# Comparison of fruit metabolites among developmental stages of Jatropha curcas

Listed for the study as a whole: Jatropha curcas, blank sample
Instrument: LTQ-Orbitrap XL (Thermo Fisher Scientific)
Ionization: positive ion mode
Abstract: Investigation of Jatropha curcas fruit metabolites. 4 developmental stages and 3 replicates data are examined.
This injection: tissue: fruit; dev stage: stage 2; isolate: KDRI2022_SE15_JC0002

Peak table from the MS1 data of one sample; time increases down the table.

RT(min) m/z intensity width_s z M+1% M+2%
13.25 102.091 3.2e6 12 - - -
13.25 350.108 2.3e6 14 1 13 10
13.25 121.122 1.2e6 15 - - -
13.45 102.091 3.1e6 15 - - -
13.51 121.122 1.1e6 65 - - -
13.57 158.003 1.9e6 52 1 4 1
13.73 102.091 3.0e6 35 - - -
13.76 217.155 2.5e6 9 1 11 -
13.76 286.092 1.2e6 9 1 13 -
13.79 145.050 9.5e5 17 - - -
13.79 447.208 8.8e5 7 1 16 -
13.79 144.066 8.3e5 11 - - -
13.82 315.071 7.0e6 11 1 14 1
13.82 333.081 2.9e6 11 1 14 2
13.88 512.161 1.6e6 9 1 20 3
13.95 433.229 8.8e5 10 1 22 -
14.13 102.091 2.3e6 7 - - -
14.13 139.039 1.3e6 5 1 7 -
14.16 245.065 7.0e6 11 1 11 1
14.16 227.055 3.1e6 11 1 11 1
14.16 209.044 2.8e6 11 1 11 1
14.19 345.081 7.5e6 11 1 15 2
14.19 262.092 2.0e6 12 1 10 2
14.19 166.086 1.7e6 7 1 9 -
14.34 406.035 2.1e6 11 1 18 -
14.34 254.139 1.9e6 9 1 14 1
14.34 425.066 1.2e6 11 1 21 -
14.40 282.019 7.6e5 19 - - -
14.47 145.050 8.4e5 32 - - -
14.50 430.065 8.7e5 10 1 14 4
14.62 167.090 2.5e6 5 1 6 -
14.62 120.081 1.9e6 5 1 11 -
14.67 166.086 3.4e7 10 1 10 -
14.67 158.003 1.8e6 10 - - -
14.70 120.081 1.6e6 5 1 13 -
14.82 158.003 2.1e6 7 - - -
14.85 102.091 2.8e6 21 - - -
14.91 102.091 2.5e6 11 - - -
14.98 219.134 3.8e6 7 1 9 -
15.01 158.003 2.3e6 20 - - -
15.04 102.091 2.8e6 14 - - -
15.09 220.118 9.8e6 9 1 10 1
15.09 246.145 9.5e5 9 1 9 -
15.18 158.003 2.2e6 16 - - -
15.21 260.160 9.2e5 7 1 12 -
15.28 102.091 2.8e6 9 - - -
15.28 121.122 7.3e5 11 - - -
15.43 158.003 1.9e6 17 - - -
15.43 233.150 1.4e6 9 1 11 -
15.46 203.139 3.1e6 9 1 8 1
15.46 189.123 1.2e6 9 1 8 -
15.65 102.091 2.9e6 21 - - -
15.75 247.129 9.3e5 10 1 13 -
15.78 261.144 1.2e6 9 1 12 -
15.78 229.154 7.4e5 19 1 11 -
15.87 289.070 1.2e6 8 1 17 -
16.00 102.091 2.6e6 15 - - -
16.06 145.049 7.4e5 28 - - -
16.13 102.091 2.5e6 9 - - -
16.19 158.003 2.3e6 17 - - -
16.28 229.154 1.5e6 17 1 12 -
16.44 502.119 2.5e6 11 1 21 3
16.47 158.003 2.4e6 23 - - -
16.50 102.091 2.7e6 26 - - -
16.50 304.186 9.7e5 10 1 16 -
16.66 208.060 1.2e6 9 1 13 -
16.72 158.003 2.2e6 13 - - -
16.75 355.102 1.4e6 8 1 15 -
16.78 461.224 8.6e5 10 1 23 -
16.82 102.091 2.3e6 10 - - -
16.82 158.003 2.3e6 8 - - -
16.94 102.091 2.5e6 7 - - -
16.94 158.003 2.1e6 11 - - -
17.13 453.139 7.3e6 9 1 23 2
17.13 200.092 2.4e6 9 1 8 -
17.16 599.160 3.3e6 14 1 34 6
17.16 581.150 1.7e6 11 1 25 5
17.16 135.102 1.4e6 9 1 7 -
17.22 205.097 5.4e6 5 1 15 1
17.22 281.113 9.9e5 7 1 14 9
17.22 188.071 7.9e5 5 1 16 -
17.25 158.003 2.3e6 29 - - -
17.25 231.170 2.2e6 7 1 11 -
17.37 315.071 5.1e6 8 1 15 1
17.37 502.119 2.9e6 11 1 23 3
17.37 333.081 9.8e5 8 1 16 -
17.37 485.092 9.2e5 11 1 22 -
17.37 986.205 7.5e5 8 1 43 15
17.43 102.091 2.7e6 11 - - -
17.50 102.091 2.8e6 11 - - -
17.50 579.149 1.2e6 9 1 33 6
17.50 331.102 8.8e5 8 1 17 -
17.59 158.003 2.1e6 21 - - -
17.59 1258.157 1.1e6 11 1 58 21
17.62 725.207 8.6e5 7 1 37 8
17.68 102.091 2.7e6 6 - - -
17.68 342.176 2.3e6 8 1 12 1
17.68 163.096 1.0e6 10 1 8 -
17.68 325.149 7.2e5 8 1 12 -
17.75 158.003 2.0e6 11 - - -
17.78 102.091 2.6e6 8 - - -
17.87 215.608 1.1e6 8 2 26 -
17.90 102.091 3.0e6 9 - - -
17.93 158.003 2.6e6 11 1 5 -
17.97 102.091 2.9e6 17 - - -
18.00 312.165 1.5e6 9 1 15 -
18.15 158.003 2.5e6 14 - - -
18.18 102.091 2.6e6 7 - - -
18.18 467.082 9.3e5 9 1 21 -
18.27 583.165 1.0e7 13 1 30 6
18.27 102.091 2.8e6 10 - - -
18.27 158.003 2.0e6 13 - - -
18.29 565.155 2.6e6 15 1 29 5
18.32 957.084 1.0e6 8 1 46 15
18.35 102.091 2.8e6 12 - - -
18.37 257.138 9.5e5 8 1 15 -
18.40 438.103 3.1e6 8 1 20 2
18.46 467.118 4.5e6 15 1 22 2
18.49 420.186 8.1e5 10 1 18 -
18.52 147.044 8.3e6 10 1 6 -
18.52 449.108 4.0e6 12 1 23 2
18.52 409.071 1.0e6 15 1 17 -
18.54 339.107 2.6e7 10 1 17 1
18.60 481.061 8.8e5 15 1 25 3
18.72 406.164 1.7e6 30 1 17 4
18.75 102.091 2.7e6 18 - - -
18.91 997.079 1.2e6 16 1 46 15
18.97 245.186 8.4e5 9 1 13 -
19.00 581.150 3.8e6 11 1 28 5
19.08 291.086 6.8e6 9 1 16 1
19.08 941.089 1.5e6 11 1 45 14
19.18 102.091 2.7e6 22 - - -
19.21 437.144 1.5e7 9 1 23 3
19.21 369.118 1.3e6 9 1 18 -
19.32 467.082 4.7e6 9 1 22 2
19.32 654.130 1.3e6 7 1 29 7
19.41 970.116 3.8e6 17 1 47 16
19.41 102.091 3.0e6 5 - - -
19.44 289.142 2.4e6 8 2 35 -
19.46 783.067 1.9e7 13 1 38 11
19.54 102.091 2.8e6 13 - - -
19.57 245.186 1.0e6 8 1 11 -
19.63 941.089 4.4e6 10 1 46 14
19.63 102.091 2.8e6 7 - - -
19.63 1128.137 2.2e6 10 1 52 19
19.63 986.111 7.3e5 12 1 52 14
19.66 799.062 3.1e6 12 1 36 9
19.66 102.091 2.9e6 5 - - -
19.78 158.003 1.7e6 11 - - -
19.78 959.100 1.1e6 19 1 44 14
19.84 306.134 1.3e6 7 2 31 -
19.87 102.091 2.6e6 19 - - -
19.92 565.155 1.6e7 8 1 28 6
20.01 451.123 3.5e6 16 1 23 3
20.01 433.113 1.2e6 14 1 23 2
20.07 605.150 2.8e6 9 1 33 6
20.07 965.089 1.6e6 11 1 48 15
20.07 299.076 1.6e6 9 1 13 -
20.07 437.108 9.0e5 9 1 23 -
20.23 801.078 2.8e6 22 1 41 10
20.26 158.003 2.1e6 53 - - -
20.26 988.126 1.2e6 21 1 43 13
20.35 102.091 2.4e6 11 - - -
20.41 102.091 2.6e6 22 - - -
20.41 1144.133 1.7e6 11 1 50 18
20.44 957.084 2.6e6 12 1 43 14
20.44 939.074 7.5e5 12 1 43 10
20.50 412.218 1.5e6 8 1 18 -
20.58 449.108 3.7e7 10 1 23 4
20.58 102.092 2.4e6 8 - - -
20.64 102.091 2.8e6 21 - - -
20.69 783.068 3.0e6 24 1 39 10
20.81 302.207 1.3e6 7 1 17 -
20.84 158.003 1.6e6 23 - - -
20.87 997.079 4.3e6 15 1 50 16
20.87 1184.128 9.5e5 13 1 55 20
20.92 129.127 9.8e5 8 1 10 -
20.95 449.108 2.3e7 10 1 23 3
20.95 129.127 1.0e6 10 1 10 -
20.98 412.218 1.1e6 8 1 18 -
21.09 102.091 2.5e6 18 - - -
21.14 102.091 2.7e6 5 - - -
21.14 158.003 1.3e6 12 - - -
21.20 781.052 1.6e6 35 1 35 8
21.23 102.091 2.7e6 10 - - -
21.28 619.093 3.1e6 10 1 29 6
21.28 158.003 1.4e6 8 - - -
21.37 799.062 1.2e7 36 1 38 11
21.40 986.111 2.9e6 37 1 46 -
21.51 491.118 2.4e6 10 1 25 3
21.54 102.091 2.7e6 30 - - -
21.60 413.182 4.1e6 9 2 47 -
21.60 997.079 2.2e6 14 1 46 16
21.68 212.118 2.0e6 10 1 14 -
21.68 882.216 7.4e5 8 2 91 -
21.71 398.177 1.7e7 8 2 47 -
21.71 795.347 2.6e6 8 1 40 9
21.71 102.092 2.2e6 10 - - -
21.82 158.003 1.9e6 20 - - -
21.85 430.174 1.3e7 7 2 51 -
21.85 859.341 7.8e5 7 1 45 12
21.87 102.091 2.5e6 13 - - -
21.90 595.166 3.8e6 8 1 30 5
21.95 415.169 1.4e7 8 2 53 -
21.95 829.331 2.3e6 8 1 49 12
21.98 589.155 9.8e5 10 1 32 5
22.01 102.091 2.4e6 5 - - -
22.01 435.119 8.9e5 8 1 11 -
22.06 771.104 6.2e6 8 1 38 10
22.08 958.153 1.5e6 10 1 43 14
22.11 102.091 2.7e6 7 - - -
22.14 785.083 4.5e6 18 1 40 11
22.14 972.132 1.2e6 10 1 45 13
22.22 433.113 3.8e7 10 1 23 4
22.22 102.091 2.5e6 15 - - -
22.39 102.091 2.4e6 12 - - -
22.39 158.003 1.9e6 30 - - -
22.51 102.091 2.7e6 20 - - -
22.54 449.107 2.5e6 9 1 23 2
22.60 465.102 7.6e5 11 1 25 -
22.82 684.311 3.4e6 9 2 80 -
22.82 158.003 2.2e6 7 - - -
22.91 569.186 8.5e5 9 1 30 -
22.97 618.290 1.0e6 7 2 59 -
23.00 323.112 1.4e6 9 1 18 -
23.13 102.091 2.5e6 13 - - -
23.13 158.003 1.8e6 9 - - -
23.19 520.232 1.5e6 14 1 23 4
23.22 435.128 4.5e6 13 1 22 2
23.25 579.171 3.1e6 9 1 30 5
23.27 451.123 2.5e6 9 1 24 2
23.27 305.066 8.3e5 9 1 15 -
23.37 102.091 2.6e6 18 - - -
23.37 158.003 1.9e6 9 - - -
23.43 102.091 2.3e6 7 - - -
23.56 153.127 8.1e5 9 1 11 -
23.62 158.003 2.2e6 15 - - -
23.71 158.003 2.2e6 15 - - -
23.77 373.222 9.8e5 9 1 19 -
23.87 102.091 2.3e6 8 - - -
24.02 102.091 2.4e6 24 - - -
24.05 158.003 1.9e6 19 - - -
24.05 753.093 1.3e6 15 1 35 8
24.09 417.118 1.4e6 11 1 20 -
24.18 102.091 2.5e6 13 - - -
24.21 158.003 2.0e6 8 - - -
24.37 102.091 2.2e6 6 - - -
24.43 102.091 2.6e6 7 - - -
24.43 158.003 2.0e6 11 - - -
24.56 158.003 2.0e6 21 - - -
24.65 102.091 2.4e6 30 - - -
25.06 102.091 2.4e6 9 - - -
25.06 158.003 1.8e6 11 - - -
25.12 158.003 1.8e6 13 - - -
25.15 810.916 2.0e6 891 - - -
25.25 102.091 2.5e6 15 - - -
25.31 158.003 1.8e6 7 - - -
25.43 102.091 2.5e6 11 - - -
25.43 158.003 1.8e6 21 - - -
25.72 102.091 2.5e6 15 - - -
25.75 417.118 1.2e6 9 1 20 -
25.81 102.091 2.1e6 7 - - -
25.87 466.264 1.1e6 17 1 22 2
25.94 345.060 1.2e6 10 1 19 -
26.06 158.003 1.5e6 8 - - -
26.19 158.003 1.4e6 13 - - -
26.28 102.091 2.5e6 13 - - -
26.44 102.091 2.3e6 7 - - -
26.53 158.003 1.5e6 36 - - -
26.59 102.091 2.5e6 13 - - -
26.66 252.217 1.9e6 13 1 13 1
26.69 207.159 2.4e6 13 1 10 1
26.69 224.186 1.1e6 13 1 11 -
26.75 102.091 2.3e6 8 - - -
26.91 102.091 2.6e6 13 - - -
26.91 158.003 1.5e6 53 - - -
27.19 102.091 2.0e6 13 - - -
27.28 102.091 2.4e6 13 - - -
27.44 102.091 2.4e6 7 - - -
27.56 102.091 2.2e6 8 - - -
27.72 158.003 1.3e6 38 - - -
27.75 102.091 2.4e6 17 - - -
28.03 102.091 2.4e6 23 - - -
28.29 102.091 2.5e6 30 - - -
28.63 158.003 1.1e6 21 - - -
29.04 102.091 2.5e6 30 - - -
29.58 102.091 2.5e6 50 - - -
29.58 158.003 9.5e5 23 - - -
30.02 346.259 5.9e6 13 1 19 1
30.02 293.211 5.4e6 11 1 20 2
30.02 311.222 2.9e6 11 1 19 1
30.02 275.201 2.9e6 11 1 19 2
30.02 657.457 2.2e6 9 1 41 8
30.02 351.214 1.5e6 13 1 20 2
30.02 195.138 1.4e6 11 1 11 -
30.02 213.149 1.3e6 11 1 14 -
30.02 679.439 1.2e6 11 1 41 9
30.42 102.091 2.0e6 11 - - -
30.55 102.091 2.4e6 11 - - -
30.61 102.091 1.9e6 9 - - -
30.67 102.091 2.6e6 13 - - -
30.76 934.420 2.8e6 9 1 54 15
30.76 467.714 1.9e6 9 2 49 -
31.01 102.091 2.4e6 17 - - -
31.14 102.091 2.3e6 19 - - -
31.33 348.274 1.9e6 27 1 20 1
31.33 295.227 1.6e6 12 1 20 1
31.33 213.149 1.2e6 12 1 12 -
31.37 102.091 2.1e6 8 - - -
31.44 102.091 2.2e6 10 - - -
31.66 102.091 2.1e6 7 - - -
31.69 269.174 2.0e6 11 1 17 1
31.72 102.091 2.2e6 7 - - -
31.87 102.091 2.4e6 41 - - -
31.97 102.091 2.1e6 7 - - -
32.47 102.091 2.2e6 9 - - -
32.53 102.091 2.2e6 26 - - -
32.75 102.091 1.9e6 11 - - -
32.94 102.091 2.1e6 8 - - -
33.03 102.091 2.2e6 9 - - -
33.09 102.091 2.0e6 11 - - -
33.16 102.091 2.1e6 9 - - -
33.25 102.091 2.3e6 8 - - -
33.34 447.214 1.0e6 11 1 22 2
33.68 102.091 2.1e6 9 - - -
33.80 102.091 2.4e6 22 - - -
33.80 417.240 8.9e5 96 1 23 -
33.86 452.277 9.3e5 100 - - -
33.89 435.250 4.4e6 98 1 23 2
33.98 102.091 2.2e6 7 - - -
34.20 102.091 2.1e6 15 - - -
34.38 102.091 2.2e6 7 - - -
34.50 102.091 2.5e6 18 1 6 -
34.56 236.184 1.2e6 1483 - - -
34.62 367.248 7.4e5 11 1 22 -
34.68 102.091 2.5e6 23 - - -
34.83 230.248 9.3e5 13 1 14 -
34.86 431.219 7.5e5 13 1 25 -
34.98 102.091 2.3e6 20 - - -
35.22 102.091 2.4e6 13 - - -
35.25 213.148 1.1e6 13 1 13 -
35.25 195.138 9.7e5 13 1 12 -
35.50 102.091 2.5e6 22 - - -
35.50 810.415 2.3e6 893 1 41 -
35.63 228.196 9.5e5 23 1 13 1
35.69 102.091 2.1e6 15 - - -
35.82 540.612 8.6e5 409 1 12 -
35.88 102.091 1.9e6 11 - - -
35.94 102.091 2.1e6 15 - - -
36.04 207.138 8.3e5 11 1 13 -
36.13 102.091 2.1e6 8 - - -
36.16 294.264 1.3e6 21 1 16 1
36.20 249.206 7.0e6 19 1 14 1
36.20 266.232 1.7e6 21 1 15 1
36.23 271.188 2.2e6 19 1 14 1
36.32 328.248 1.7e6 12 1 20 -
36.32 293.211 1.5e6 13 1 19 2
36.35 275.200 8.4e5 14 1 18 -
36.42 694.401 2.1e6 12 1 36 7
36.42 677.374 1.9e6 10 1 36 8
36.42 367.248 8.7e5 12 1 23 -
36.42 659.364 8.6e5 10 1 33 8
36.42 497.311 7.9e5 12 1 31 4
36.42 353.269 7.9e5 10 1 23 2
36.45 369.263 8.8e5 12 1 24 2
36.45 309.206 8.4e5 12 1 20 -
36.58 102.091 2.1e6 7 - - -
36.78 102.091 1.6e6 7 - - -
36.81 505.165 9.7e5 11 1 38 6
36.84 253.086 6.6e7 11 1 18 1
36.94 102.091 2.2e6 12 - - -
36.96 789.485 1.8e6 25 - - -
36.96 805.459 7.7e5 21 1 38 6
36.99 784.530 9.0e5 17 1 37 9
37.01 767.502 9.5e7 14 1 44 11
37.04 102.091 2.5e6 6 - - -
37.09 790.488 7.4e5 25 1 22 4
37.14 102.091 2.2e6 13 - - -
37.28 275.200 1.8e6 11 1 19 1
37.28 333.204 8.8e5 20 1 18 -
37.47 311.222 5.8e6 11 1 19 2
37.47 293.211 2.1e6 20 1 20 2
37.49 102.091 2.2e6 17 - - -
37.56 435.251 1.6e6 54 - - -
37.68 102.091 2.1e6 8 - - -
37.75 102.091 2.1e6 8 - - -
37.90 476.277 5.7e6 13 1 25 3
37.90 102.091 2.2e6 11 - - -
37.99 102.091 2.2e6 5 - - -
37.99 295.227 8.4e5 18 1 21 1
38.02 369.263 1.1e6 11 1 23 2
38.08 463.232 8.2e5 14 1 26 3
38.11 349.237 8.2e6 11 1 23 2
38.11 102.091 2.2e6 12 - - -
38.11 389.230 1.4e6 14 1 22 2
38.41 520.267 2.3e6 14 1 25 3
38.56 102.091 2.1e6 13 - - -
38.56 476.277 9.0e5 13 1 23 3
38.97 102.091 2.0e6 7 - - -
39.03 351.253 2.3e6 13 1 22 2
